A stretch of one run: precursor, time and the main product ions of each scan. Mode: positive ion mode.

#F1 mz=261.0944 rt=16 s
质荷比 相对强度
96.045 53
98.975 49
112.990 119
131.002 999
149.012 437
166.979 57
167.025 66
261.094 66

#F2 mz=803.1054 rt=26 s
质荷比 相对强度
182.079 999
182.952 55
183.086 62
622.029 161
644.012 623
645.006 68

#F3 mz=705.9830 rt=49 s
质荷比 相对强度
602.023 159
622.041 43
644.011 999
645.017 89
705.977 293

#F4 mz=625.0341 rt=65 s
质荷比 相对强度
477.991 44
540.006 110
622.029 999
623.032 170

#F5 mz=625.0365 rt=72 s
质荷比 相对强度
477.990 43
540.006 107
622.029 999
623.032 171

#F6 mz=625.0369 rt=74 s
质荷比 相对强度
477.990 40
540.006 113
622.029 999
623.032 174

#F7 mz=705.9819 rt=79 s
质荷比 相对强度
602.033 141
622.033 79
644.012 999
645.012 170
705.980 272

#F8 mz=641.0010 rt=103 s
质荷比 相对强度
308.491 209
602.021 999

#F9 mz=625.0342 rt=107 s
质荷比 相对强度
477.991 45
540.007 114
622.029 999
623.032 176

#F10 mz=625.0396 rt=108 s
质荷比 相对强度
477.989 41
540.006 116
622.029 999
623.032 171

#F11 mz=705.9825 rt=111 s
质荷比 相对强度
602.021 228
622.027 83
644.011 999
645.017 110
685.992 49
705.973 244

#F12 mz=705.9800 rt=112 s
质荷比 相对强度
602.021 76
622.037 84
644.012 999
645.014 135
705.976 183

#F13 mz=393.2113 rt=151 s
质荷比 相对强度
120.080 115
132.103 43
136.076 220
229.155 51
249.161 42
250.157 35
251.117 37
391.200 45
393.210 999

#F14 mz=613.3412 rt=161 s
质荷比 相对强度
70.066 83
84.081 118
136.081 62
159.089 51
173.127 55
185.092 74
229.152 144
613.340 999

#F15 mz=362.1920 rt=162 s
质荷比 相对强度
89.060 642
188.919 211
341.234 222
362.189 999

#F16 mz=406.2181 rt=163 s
质荷比 相对强度
83.048 82
120.082 154
279.132 157
341.240 86
406.218 999

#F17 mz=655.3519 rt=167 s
质荷比 相对强度
89.061 123
133.084 57
136.077 36
177.114 53
211.143 33
213.093 43
652.341 192
653.336 59
655.352 999

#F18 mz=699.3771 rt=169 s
质荷比 相对强度
110.075 52
111.045 39
133.086 82
157.098 37
177.113 40
243.133 34
245.138 41
305.147 44
457.188 55
644.019 82
696.367 87
696.872 74
697.370 104
699.379 999

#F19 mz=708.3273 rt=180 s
质荷比 相对强度
147.044 53
151.039 210
152.043 41
396.183 169
410.199 157
467.252 112
611.278 120
612.285 71
613.292 999
614.294 374
615.297 87
708.329 261

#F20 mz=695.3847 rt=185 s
质荷比 相对强度
137.061 180
147.043 61
151.039 999
151.073 86
152.046 62
191.068 54
259.095 153
297.119 50
308.105 58
309.116 149
325.105 59
339.128 47
351.118 143
352.127 43
395.111 677
396.112 150
449.093 46
695.378 219

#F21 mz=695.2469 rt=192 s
质荷比 相对强度
137.060 207
151.039 999
152.043 81
163.037 100
175.077 50
193.050 47
211.062 45
259.098 94
277.088 66
308.105 52
309.112 79
471.142 218
472.145 59
481.163 57
483.184 68
499.172 55

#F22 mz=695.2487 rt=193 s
质荷比 相对强度
137.059 131
151.039 999
152.043 120
163.037 42
193.051 60
211.063 80
259.097 170
277.087 106
308.107 55
309.111 138
471.144 124
483.177 49
499.173 53

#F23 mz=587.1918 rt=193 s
质荷比 相对强度
137.059 315
151.039 951
152.042 113
231.066 297
233.081 143
297.112 229
299.139 119
321.115 179
343.162 128
346.196 118
348.205 229
406.216 130
421.237 185
429.138 160
464.220 999
465.222 711
466.236 311
558.016 243

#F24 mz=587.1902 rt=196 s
质荷比 相对强度
133.085 86
137.060 361
151.040 999
152.043 141
189.057 90
199.039 104
203.069 110
231.066 257
257.085 99
259.094 125
283.098 95
297.111 161
321.110 135
343.166 140
429.136 107
464.219 252
465.222 189
558.018 232

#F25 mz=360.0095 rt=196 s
质荷比 相对强度
137.059 86
145.064 105
146.068 40
151.039 999
151.076 72
152.041 170
205.086 62
206.089 53
233.081 45
308.103 42

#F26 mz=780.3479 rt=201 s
质荷比 相对强度
147.045 73
151.038 67
208.096 297
311.125 50
467.258 56
483.287 57
616.299 190
617.304 87
628.303 56
633.299 50
634.313 999
635.313 418
636.326 113
749.230 72
752.228 50
777.278 55
778.298 90
780.346 86

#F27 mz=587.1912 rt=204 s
质荷比 相对强度
151.039 999
152.041 101
195.080 43
255.102 224
283.096 165
284.097 49
343.168 64
407.149 129
558.017 100

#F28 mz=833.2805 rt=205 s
质荷比 相对强度
151.039 999
152.044 80
153.053 159
259.101 58
299.092 57
325.107 57
497.145 46
515.168 44
527.165 61
679.213 45
681.234 158
682.236 170
717.234 48

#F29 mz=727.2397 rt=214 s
质荷比 相对强度
137.061 58
151.038 999
152.042 101
259.093 47
386.110 47
387.124 49
497.157 41
539.169 52
622.031 66

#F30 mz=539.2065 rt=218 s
质荷比 相对强度
137.059 822
151.039 999
175.076 426
187.075 152
191.071 711
307.096 185
315.101 123
317.117 466
318.123 125
321.113 534
322.116 139
333.112 435
335.129 348
345.112 135
347.126 360
348.133 130
349.142 246
359.128 203

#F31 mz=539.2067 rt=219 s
质荷比 相对强度
137.060 999
151.039 908
175.076 409
187.075 187
191.071 780
201.091 169
303.103 155
307.097 210
317.118 525
321.113 475
322.116 141
333.112 419
334.116 133
335.127 335
347.128 431
348.130 144
349.144 274
359.130 207

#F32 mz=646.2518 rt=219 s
质荷比 相对强度
137.060 148
175.075 62
187.075 154
201.091 149
265.088 55
297.113 999
298.116 185
299.126 68
303.103 56
307.098 53
317.117 48
321.112 139
323.128 48
333.113 102
335.128 181
336.131 41
347.128 69
521.196 58

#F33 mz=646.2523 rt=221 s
质荷比 相对强度
137.060 191
175.076 82
187.075 194
201.092 158
265.087 68
297.113 999
298.116 200
299.125 67
303.102 54
307.097 53
309.111 46
317.117 51
321.113 150
323.127 47
333.113 130
335.128 187
347.131 80
521.195 65

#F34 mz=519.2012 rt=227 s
质荷比 相对强度
137.057 66
151.039 170
151.073 51
152.039 49
165.091 76
173.060 107
174.062 60
187.077 100
189.094 52
190.065 133
205.088 186
233.082 999
234.085 117
309.107 49
333.113 56
395.155 65
473.195 192

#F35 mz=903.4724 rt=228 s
质荷比 相对强度
101.073 35
151.039 116
152.043 30
204.089 30
274.094 27
292.107 25
703.256 38
704.267 26
903.470 999

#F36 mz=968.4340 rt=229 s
质荷比 相对强度
138.055 60
147.045 57
151.038 43
396.179 152
465.242 75
613.290 50
816.378 49
820.378 98
821.379 60
822.397 999
823.399 525
824.401 140
825.404 43
968.431 269

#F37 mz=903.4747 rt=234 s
质荷比 相对强度
120.081 53
147.045 46
151.038 102
259.094 59
557.177 56
903.474 999

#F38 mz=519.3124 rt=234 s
质荷比 相对强度
142.939 171
151.040 96
402.931 46
519.313 999

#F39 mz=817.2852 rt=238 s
质荷比 相对强度
137.061 81
151.039 999
152.045 85
153.055 920
311.091 148
327.085 197
339.127 86
362.116 116
477.156 98
497.159 418
498.163 180
499.171 128
500.179 87
511.175 78
539.175 126
662.215 185
663.216 177
665.233 163

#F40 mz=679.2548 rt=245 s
质荷比 相对强度
131.047 117
137.059 300
151.039 999
153.052 156
259.093 152
293.086 130
307.095 114
308.100 100
321.114 112
325.107 198
339.122 324
364.130 185
375.121 167
509.201 170
526.193 104
527.209 138
677.234 292
679.254 182

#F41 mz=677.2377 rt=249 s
质荷比 相对强度
137.060 266
151.039 999
189.055 89
293.083 386
294.085 162
297.110 113
319.097 278
323.125 130
325.107 394
326.114 192
351.121 295
375.129 93
437.194 88
523.174 85
525.190 83
526.201 255
527.209 111
677.246 314

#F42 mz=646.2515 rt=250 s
质荷比 相对强度
137.060 521
151.077 113
175.073 209
187.077 690
201.090 579
277.087 110
297.112 999
298.114 176
299.127 145
303.100 114
317.116 191
321.111 248
333.112 453
335.129 519
347.127 273
361.142 119
521.194 195
644.010 127

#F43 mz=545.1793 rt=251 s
质荷比 相对强度
137.060 69
151.039 999
152.039 57
153.052 87
221.113 72
239.071 71
333.113 132
337.106 94
363.122 87
364.131 265
365.138 158
391.116 96
393.143 53
499.147 76
516.179 73
527.189 57
543.163 79
545.179 182

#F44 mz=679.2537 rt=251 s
质荷比 相对强度
137.060 676
151.039 739
159.042 246
191.071 141
297.112 179
325.106 137
348.149 295
351.157 999
352.160 163
362.115 195
363.122 155
364.130 558
365.138 158
385.134 150
524.187 137
525.193 271
526.197 174
527.203 223

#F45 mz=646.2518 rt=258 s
质荷比 相对强度
137.061 508
175.076 143
187.075 522
201.091 680
297.113 999
298.114 222
299.127 129
303.103 149
317.116 99
321.112 336
333.112 317
335.128 242
345.114 117
347.126 267
349.132 97
521.194 188
522.197 100
644.006 205

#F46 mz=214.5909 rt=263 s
质荷比 相对强度
84.961 63
90.904 83
123.045 268
133.930 121
135.927 92
137.059 999
138.069 56
151.075 53
160.992 369
161.994 65
179.001 212
194.973 84
195.000 53
197.015 176
209.962 123

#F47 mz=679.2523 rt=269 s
质荷比 相对强度
137.060 170
151.039 999
152.041 98
259.099 101
297.113 193
307.104 162
325.107 107
337.143 104
339.124 297
362.115 113
364.126 100
499.178 234
500.177 96
526.204 86
527.203 99
676.231 87
677.237 115
679.251 125

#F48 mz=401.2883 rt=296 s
质荷比 相对强度
115.962 187
116.970 20
117.960 76
118.964 31
119.955 49
126.968 39
131.978 30
133.972 72
159.971 21
229.920 30
243.939 27
247.934 27
311.948 25
331.953 27
373.960 28
393.965 39
397.963 38
401.288 999

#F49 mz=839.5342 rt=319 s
质荷比 相对强度
467.263 31
839.534 999

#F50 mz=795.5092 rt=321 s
质荷比 相对强度
129.103 36
397.245 36
415.254 27
433.263 60
434.266 46
451.272 35
452.275 69
792.555 42
795.511 999

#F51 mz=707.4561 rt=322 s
质荷比 相对强度
478.189 42
644.012 66
707.453 999

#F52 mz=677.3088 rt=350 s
质荷比 相对强度
159.041 619
203.105 52
213.089 133
349.142 534
350.147 168
351.154 999
352.161 223
353.168 58
367.147 45
677.306 616

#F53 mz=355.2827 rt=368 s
质荷比 相对强度
95.086 45
113.964 40
148.089 53
317.179 52
342.112 55
355.281 999

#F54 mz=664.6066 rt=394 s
质荷比 相对强度
184.888 71
380.331 78
622.037 142
664.604 999

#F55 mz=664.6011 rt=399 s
质荷比 相对强度
311.297 47
380.334 96
494.498 39
622.015 129
664.603 999

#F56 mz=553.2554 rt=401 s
质荷比 相对强度
119.085 18
264.266 15
419.183 65
550.528 16
550.631 190
551.627 113
553.256 999

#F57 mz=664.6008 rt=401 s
质荷比 相对强度
264.271 47
311.298 95
411.172 48
622.028 148
664.600 999

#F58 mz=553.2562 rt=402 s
质荷比 相对强度
285.114 26
298.339 31
419.182 33
420.180 21
550.630 269
551.635 76
553.256 999

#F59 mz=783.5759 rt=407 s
质荷比 相对强度
355.263 999
356.265 250
357.279 530
358.284 149
373.272 124
711.534 50
729.547 80
730.548 71
747.560 45

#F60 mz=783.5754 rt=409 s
质荷比 相对强度
275.206 67
283.262 231
355.264 999
356.264 295
357.276 559
358.284 239
373.273 170
621.265 70
659.281 115
693.227 120
694.221 71
695.226 64
696.223 74
711.531 101
712.543 65
729.544 191
730.553 72
739.237 102
